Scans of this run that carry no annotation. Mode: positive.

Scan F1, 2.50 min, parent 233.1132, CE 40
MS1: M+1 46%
84.0443 <10000>,
104.0705 <8506>,
86.0599 <5454>,
170.0810 <5249>,
130.0498 <3081>,
142.0498 <2859>,
171.0844 <2559>,
198.0760 <2356>,
216.0864 <2245>,
105.0739 <1899>

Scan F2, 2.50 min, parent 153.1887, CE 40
76.0942 <10000>,
135.9453 <2362>,
88.0577 <2316>,
119.1355 <2148>,
75.0908 <1816>,
90.9476 <1799>,
89.0975 <1686>,
118.9426 <1664>,
55.9347 <1284>,
136.1621 <1106>

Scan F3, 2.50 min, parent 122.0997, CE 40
84.9597 <10000>,
122.0996 <4502>,
74.0785 <3972>,
76.0942 <3650>,
61.0754 <2925>,
105.0924 <1236>,
79.0857 <1199>,
60.0722 <915>,
75.0909 <677>,
86.9925 <610>

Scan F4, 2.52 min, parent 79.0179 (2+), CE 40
56.9651 <10000>,
67.5100 <8940>,
58.5048 <4333>,
79.0213 <3799>,
76.5151 <3110>,
63.9979 <2043>,
53.0025 <927>,
61.0754 <798>,
61.0108 <703>,
59.0598 <667>

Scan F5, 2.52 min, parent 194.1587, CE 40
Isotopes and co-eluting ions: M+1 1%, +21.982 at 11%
89.0974 <10000>,
77.0700 <3979>,
88.0941 <2661>,
116.9679 <1857>,
194.1585 <1227>,
174.9913 <908>,
135.9453 <905>,
134.0632 <859>,
135.0664 <850>,
131.0560 <717>

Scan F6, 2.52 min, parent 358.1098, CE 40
129.0753 <10000>,
102.0451 <9116>,
101.0418 <7251>,
128.0720 <3918>,
100.0384 <3108>,
99.0351 <1199>,
130.0816 <807>,
127.0687 <722>,
73.0469 <298>

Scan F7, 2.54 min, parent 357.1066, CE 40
101.0418 <10000>,
129.0753 <9414>,
128.0720 <6890>,
100.0384 <6191>,
102.0451 <5410>,
99.0351 <2886>,
127.0687 <1757>,
98.0318 <751>,
130.0816 <543>,
126.0653 <379>

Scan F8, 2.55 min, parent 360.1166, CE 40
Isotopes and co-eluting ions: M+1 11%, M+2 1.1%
102.0452 <10000>,
129.0754 <8071>,
101.0419 <4473>,
128.0721 <2096>,
130.0817 <1119>,
100.0386 <832>,
73.0469 <307>

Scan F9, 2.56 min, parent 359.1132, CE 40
102.0452 <10000>,
129.0754 <8950>,
101.0419 <5322>,
128.0721 <2805>,
100.0385 <1721>,
130.0817 <1036>,
127.0688 <404>,
99.0352 <347>,
73.0469 <298>

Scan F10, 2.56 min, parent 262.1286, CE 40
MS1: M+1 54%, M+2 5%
85.0284 <10000>,
86.0317 <2023>,
60.0811 <1671>,
103.0390 <961>,
262.1285 <593>,
101.0234 <581>,
144.1020 <414>,
61.0844 <231>,
203.0550 <224>

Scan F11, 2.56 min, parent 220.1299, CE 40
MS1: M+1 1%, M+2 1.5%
115.0881 <10000>,
176.1126 <2866>,
159.1053 <2617>,
114.0848 <2203>,
174.9914 <1383>,
118.9427 <1156>,
158.1020 <1124>,
72.9371 <919>,
90.9477 <847>,
156.9807 <812>

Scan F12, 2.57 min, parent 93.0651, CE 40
76.0943 <10000>,
93.0651 <4985>,
75.0909 <4048>,
72.9372 <2230>,
91.0579 <918>,
90.9476 <848>,
74.0872 <786>,
56.9651 <782>,
73.0468 <761>,
73.0841 <660>

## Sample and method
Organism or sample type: Caenorhabditis elegans
This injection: extract: Unfractionated; treatment: heat shock; method: positive mode
Title: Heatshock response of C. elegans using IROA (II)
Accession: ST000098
